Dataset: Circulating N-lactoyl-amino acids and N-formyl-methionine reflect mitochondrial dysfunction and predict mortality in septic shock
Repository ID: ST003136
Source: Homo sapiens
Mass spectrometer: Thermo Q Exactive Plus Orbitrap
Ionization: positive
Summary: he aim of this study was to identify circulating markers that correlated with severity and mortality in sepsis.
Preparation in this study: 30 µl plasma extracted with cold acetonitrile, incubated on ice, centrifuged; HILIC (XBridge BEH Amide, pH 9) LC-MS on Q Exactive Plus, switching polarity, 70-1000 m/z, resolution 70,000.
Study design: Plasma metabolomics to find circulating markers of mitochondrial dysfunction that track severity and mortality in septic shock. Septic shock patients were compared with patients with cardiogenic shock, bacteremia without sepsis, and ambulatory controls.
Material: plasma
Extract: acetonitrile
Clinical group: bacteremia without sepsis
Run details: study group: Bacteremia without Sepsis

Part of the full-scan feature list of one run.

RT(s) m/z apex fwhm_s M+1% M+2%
853 338.163 7.4e4 65 - -
853 159.970 6.3e4 36 - -
853 109.101 5.8e4 16 - -
853 192.088 5.6e4 17 - -
853 197.989 5.0e4 46 - -
853 241.070 5.0e4 14 - -
853 140.002 5.0e4 9 - -
853 311.163 4.9e4 66 - -
853 155.107 4.8e4 14 - -
853 196.951 4.0e4 7 - -
853 196.004 3.8e4 7 - -
854 172.133 1.4e5 9 - -
854 217.107 9.0e4 13 - -
854 108.056 6.9e4 21 - -
854 223.064 6.5e4 12 - -
854 186.149 5.8e4 10 - -
856 339.264 2.2e5 7 20 -
856 220.133 6.8e4 7 - -
856 95.086 4.4e4 59 - -
856 227.176 4.4e4 13 - -
856 297.083 3.3e4 5 - -
857 120.056 2.4e5 17 - -
857 122.071 1.9e5 13 - -
857 316.189 1.4e5 8 - -
857 329.005 1.4e5 7 - -
857 327.008 1.3e5 8 - -
857 200.165 9.1e4 8 - -
857 163.076 4.7e4 8 - -
857 331.002 4.1e4 9 - -
857 98.984 4.0e4 9 - -
857 354.285 3.9e4 5 - -
857 332.162 3.6e4 5 - -
857 163.098 3.6e4 16 - -
857 159.067 3.5e4 10 - -
858 228.196 3.1e5 7 13 -
858 214.180 1.2e5 7 - -
858 399.251 7.5e4 7 - -
858 143.118 7.1e4 13 - -
858 149.082 6.8e4 14 - -
858 173.082 5.9e4 12 - -
858 294.207 5.9e4 7 - -
858 136.087 4.3e4 17 - -
858 199.169 4.3e4 10 - -
858 161.081 3.7e4 74 - -
859 149.024 4.9e5 9 10 -
859 279.159 2.3e5 8 17 -
859 205.086 1.4e5 9 - -
859 134.071 1.3e5 14 - -
859 415.212 1.2e5 8 26 -
859 288.254 1.2e5 9 17 -
859 432.238 1.1e5 8 25 -
859 174.078 9.4e4 12 - -
859 258.243 8.3e4 7 - -
859 473.265 6.3e4 8 - -
859 158.154 5.1e4 9 - -
859 179.118 4.7e4 9 - -
859 460.269 4.6e4 8 - -
859 148.087 3.9e4 21 - -
859 146.071 3.5e4 14 - -
859 255.232 3.4e4 8 - -
859 304.248 3.4e4 8 - -
861 290.269 8.3e5 8 17 -
861 313.144 5.4e5 9 21 -
861 91.054 2.0e5 12 - -
861 262.238 1.2e5 8 - -
861 358.201 6.1e4 8 - -
861 288.004 5.8e4 51 - -
861 353.266 5.6e4 8 - -
861 135.067 5.3e4 14 - -
861 217.083 3.7e4 17 - -
861 269.248 3.6e4 7 - -
861 352.321 3.6e4 5 - -
862 256.264 1.2e5 8 17 -
862 282.279 9.7e4 8 21 -
862 318.300 7.5e4 8 - -
865 381.298 3.8e4 10 - -
866 125.108 1.5e5 8 - -
866 125.082 3.4e4 19 - -
867 281.049 2.7e5 60 - -
867 142.123 1.1e5 21 - -
867 258.279 1.1e5 8 - -
867 263.038 1.1e5 68 - -
867 128.107 9.6e4 65 - -
867 331.045 8.9e4 40 - -
867 297.022 6.1e4 81 - -
867 156.138 5.0e4 18 - -
867 198.185 4.4e4 12 - -
867 302.940 4.4e4 38 - -
867 242.973 4.0e4 47 - -
867 353.027 3.8e4 32 - -
869 122.097 6.8e5 6 7 -
869 172.170 6.4e4 6 - -
869 278.903 5.3e4 135 - -
869 218.937 3.8e4 303 - -
871 274.274 1.3e5 6 - -
874 246.243 2.6e5 6 14 -
874 361.020 4.7e4 36 - -
876 139.123 1.1e5 8 - -
876 218.212 6.0e4 8 - -
878 315.068 1.1e5 32 - -
879 430.162 1.3e5 122 - -
879 339.038 1.3e5 39 - -
879 261.077 9.2e4 77 - -
879 375.099 5.9e4 64 - -
879 216.099 5.1e4 10 - -
879 337.049 5.0e4 29 - -
879 329.031 3.3e4 45 - -
880 304.300 2.0e5 9 23 -
880 346.311 1.1e5 8 - -
882 348.326 1.3e5 6 25 -
882 219.175 5.0e4 6 - -
883 315.080 2.5e5 26 23 -
883 235.093 8.5e4 26 - -
883 214.032 5.4e4 27 - -
884 230.248 4.8e5 6 13 -
884 396.916 1.2e5 39 - -
884 293.098 7.5e4 19 - -
884 242.284 5.0e4 8 - -
884 332.331 4.6e4 12 - -
884 228.269 3.7e4 6 - -
885 118.086 8.2e5 30 - -
885 330.098 7.7e4 81 - -
885 223.045 7.3e4 60 - -
885 270.279 5.4e4 6 - -
887 224.095 1.3e5 52 - -
887 272.295 4.7e4 5 - -
887 277.072 4.0e4 60 - -
887 318.060 3.4e4 40 - -
888 202.217 1.7e5 6 - -
888 191.154 1.6e5 17 - -
888 289.072 1.2e5 69 13 -
888 391.961 1.0e5 31 22 14
888 303.087 3.7e4 63 - -
889 359.125 2.9e5 65 15 -
889 174.185 4.9e4 12 - -
889 205.170 4.1e4 14 - -
897 165.139 9.5e4 10 - -
897 157.975 6.1e4 16 - -
897 115.964 5.1e4 18 - -
898 199.001 6.6e5 17 - -
898 139.988 6.4e4 18 - -
900 200.997 2.6e5 17 7 15
901 88.076 1.1e6 42 - -
901 120.081 2.4e5 12 10 -
901 177.139 2.4e5 9 10 -
901 185.165 4.8e4 8 - -
902 137.107 3.1e5 12 9 -
902 196.004 1.0e5 14 - -
904 156.991 2.3e5 20 - -
904 158.986 9.3e4 20 - -
904 200.005 4.6e4 17 - -
904 174.957 4.4e4 21 - -
905 100.112 3.6e5 27 - -
905 201.976 4.8e4 16 - -
905 215.983 4.4e4 17 - -
908 136.112 4.3e4 8 - -
